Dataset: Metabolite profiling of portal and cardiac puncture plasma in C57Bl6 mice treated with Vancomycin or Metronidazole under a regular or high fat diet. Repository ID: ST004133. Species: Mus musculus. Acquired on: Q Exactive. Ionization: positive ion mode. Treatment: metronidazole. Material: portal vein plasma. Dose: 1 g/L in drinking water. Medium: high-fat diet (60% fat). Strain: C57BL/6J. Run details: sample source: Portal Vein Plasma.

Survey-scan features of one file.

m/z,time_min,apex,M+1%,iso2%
447.311,1.69,3.2e5,-,-
147.116,1.69,3.0e5,-,-
432.292,1.69,2.5e5,-,-
567.346,1.69,2.3e5,-,-
149.132,1.69,2.1e5,-,-
662.477,1.69,2.0e5,-,-
263.126,1.69,2.0e5,-,-
502.241,1.69,1.0e6,28,-
355.260,1.69,4.7e5,37,-
161.131,1.69,4.1e5,-,-
720.446,1.69,3.4e5,44,-
453.243,1.69,3.3e5,-,-
175.147,1.69,2.8e5,-,-
706.430,1.69,2.5e5,-,-
639.403,1.69,2.2e5,-,-
560.379,1.69,2.0e5,-,-
569.304,1.69,1.9e5,-,-
634.447,1.70,1.3e6,40,-
620.359,1.70,3.9e5,34,-
413.214,1.70,3.8e5,-,-
253.193,1.70,1.6e5,-,-
488.319,1.70,2.5e6,25,-
373.271,1.70,1.6e6,28,-
317.193,1.70,1.3e6,-,-
396.238,1.70,1.1e6,17,-
539.316,1.70,5.7e5,31,-
418.276,1.70,5.0e5,-,-
620.431,1.70,3.6e5,-,-
394.223,1.70,3.3e5,-,-
335.223,1.70,2.8e5,-,-
379.212,1.70,1.6e5,-,-
517.334,1.71,1.6e6,-,-
499.323,1.71,1.0e6,28,-
325.250,1.71,3.6e5,-,-
611.498,1.71,2.5e5,-,-
271.203,1.71,2.1e5,-,-
692.415,1.71,2.0e5,-,-
479.259,1.71,1.8e5,-,-
132.530,1.71,1.7e5,-,-
629.508,1.71,1.6e5,-,-
413.250,1.71,1.0e6,27,-
393.284,1.71,1.9e5,-,-
334.220,1.72,1.3e6,-,-
320.204,1.72,4.0e5,-,-
335.234,1.72,2.7e5,-,-
219.194,1.72,2.5e5,-,-
318.197,1.72,2.0e5,-,-
592.328,1.72,1.5e5,-,-
621.434,1.72,1.5e5,-,-
372.258,1.72,2.3e6,-,-
474.303,1.72,1.9e6,32,-
458.272,1.72,1.5e6,25,-
646.535,1.72,1.3e6,46,18
431.297,1.72,8.6e5,-,-
439.227,1.72,7.8e5,25,-
462.199,1.72,6.9e5,28,-
345.224,1.72,4.7e5,-,-
180.101,1.72,3.4e5,-,-
678.399,1.72,2.8e5,-,-
203.090,1.72,2.6e5,-,-
83.060,1.72,2.5e5,-,-
547.364,1.72,2.2e5,-,-
522.235,1.72,2.0e5,-,-
295.115,1.72,1.5e5,-,-
606.417,1.73,2.5e6,32,-
399.235,1.73,1.5e6,28,-
465.243,1.73,1.1e6,-,-
277.126,1.73,8.3e5,-,-
315.131,1.73,7.2e5,-,-
448.323,1.73,6.1e5,-,-
362.251,1.73,4.5e5,28,-
451.227,1.73,4.3e5,-,-
611.370,1.73,3.0e5,-,-
303.178,1.73,2.3e5,-,-
294.152,1.73,1.9e5,-,-
447.275,1.73,1.7e6,-,-
511.285,1.73,1.3e6,24,-
331.245,1.73,6.3e5,-,-
418.173,1.73,5.3e5,-,-
449.145,1.73,2.9e5,-,-
269.209,1.73,2.9e5,-,-
388.266,1.73,2.7e5,-,-
345.261,1.73,2.0e5,-,-
574.390,1.73,2.0e5,-,-
487.287,1.73,2.0e5,-,-
130.084,1.73,1.8e5,-,-
385.219,1.73,9.3e5,23,-
306.189,1.73,7.9e5,-,-
425.212,1.73,4.0e5,-,-
541.274,1.73,2.6e5,-,-
302.230,1.73,2.4e5,-,-
157.049,1.73,1.9e5,-,-
483.292,1.73,1.7e5,-,-
502.261,1.73,1.6e5,-,-
650.369,1.73,1.6e5,-,-
131.533,1.74,1.4e6,-,-
111.019,1.74,1.3e6,-,-
417.282,1.74,9.9e5,-,-
144.981,1.74,4.0e5,-,-
571.379,1.74,3.9e5,41,-
636.624,1.74,3.0e5,42,-
374.251,1.74,2.9e5,-,-
288.215,1.74,1.9e5,-,-
243.194,1.74,1.7e5,-,-
471.292,1.74,2.8e6,26,-
360.235,1.74,2.2e6,22,-
256.189,1.74,2.0e6,-,-
497.269,1.74,2.0e6,25,-
317.230,1.74,1.3e6,21,-
648.624,1.74,1.1e6,51,-
518.329,1.74,9.9e5,38,-
420.293,1.74,8.4e5,30,-
403.266,1.74,8.3e5,-,-
430.240,1.74,7.1e5,-,-
437.211,1.74,6.9e5,29,-
546.360,1.74,6.7e5,-,-
371.204,1.74,5.0e5,-,-
650.639,1.74,4.8e5,42,-
620.592,1.74,4.8e5,40,-
388.157,1.74,4.6e5,-,-
592.401,1.74,4.0e5,33,-
399.271,1.74,3.9e5,-,-
397.219,1.74,3.7e5,-,-
348.235,1.74,3.6e5,-,-
411.196,1.74,3.4e5,-,-
419.177,1.74,3.3e5,-,-
466.246,1.74,3.0e5,-,-
385.292,1.74,3.0e5,-,-
289.162,1.74,2.9e5,-,-
655.271,1.74,2.0e5,-,-
268.173,1.74,1.9e5,-,-
646.608,1.74,1.9e5,-,-
501.303,1.74,1.8e5,-,-
560.228,1.74,1.7e5,-,-
622.608,1.75,1.2e6,45,-
299.219,1.75,9.2e5,-,-
375.199,1.75,6.8e5,-,-
385.255,1.75,5.9e5,-,-
313.235,1.75,5.2e5,-,-
205.142,1.75,4.0e5,-,-
372.152,1.75,3.6e5,-,-
411.234,1.75,3.6e5,-,-
157.121,1.75,3.2e5,-,-
630.612,1.75,3.0e5,50,-
287.219,1.75,2.8e5,-,-
113.059,1.75,1.8e5,-,-
127.111,1.75,1.7e5,-,-
604.598,1.75,4.1e5,-,-
211.108,1.75,2.9e5,-,-
120.044,1.75,2.4e5,-,-
101.059,1.75,2.2e5,-,-
608.423,1.75,1.8e5,-,-
634.607,1.75,1.8e5,-,-
353.229,1.75,1.7e5,-,-
138.054,1.75,1.5e5,-,-
461.271,1.76,1.8e6,25,-
267.170,1.76,1.6e6,-,-
578.386,1.76,1.5e6,28,-
392.225,1.76,1.4e6,20,-
371.276,1.76,1.2e6,34,-
406.277,1.76,9.7e5,25,-
246.168,1.76,8.8e5,-,-
217.142,1.76,4.0e5,-,-
238.178,1.76,3.5e5,-,-
273.215,1.76,2.7e5,-,-
365.233,1.76,2.3e5,-,-
401.338,1.76,2.2e5,-,-
543.349,1.76,2.2e5,-,-
230.174,1.76,2.2e5,-,-
608.592,1.76,1.7e5,-,-
87.044,1.76,1.7e5,-,-
282.140,1.76,1.5e5,-,-
432.189,1.76,2.0e6,32,-
389.286,1.76,1.7e6,21,-
346.220,1.76,1.1e6,-,-
156.137,1.76,8.5e5,-,-
371.240,1.76,7.5e5,-,-
378.209,1.76,7.1e5,-,-
389.250,1.76,6.0e5,-,-
361.183,1.76,5.0e5,-,-
129.090,1.76,4.6e5,-,-
425.249,1.76,4.1e5,-,-
325.198,1.76,4.1e5,-,-
207.137,1.76,4.0e5,-,-
423.196,1.76,3.9e5,-,-
255.194,1.76,3.5e5,-,-
265.102,1.76,3.4e5,-,-
242.173,1.76,2.8e5,-,-
267.193,1.76,2.7e5,-,-
195.137,1.76,2.7e5,-,-
102.091,1.76,2.5e5,-,-
339.214,1.76,2.4e5,-,-
265.178,1.76,2.4e5,-,-
174.148,1.76,2.4e5,-,-
343.126,1.76,2.3e5,-,-
441.245,1.76,2.2e5,-,-
263.162,1.76,2.1e5,-,-
325.235,1.76,1.8e5,-,-
455.261,1.76,1.5e5,-,-
483.253,1.77,1.2e6,-,-
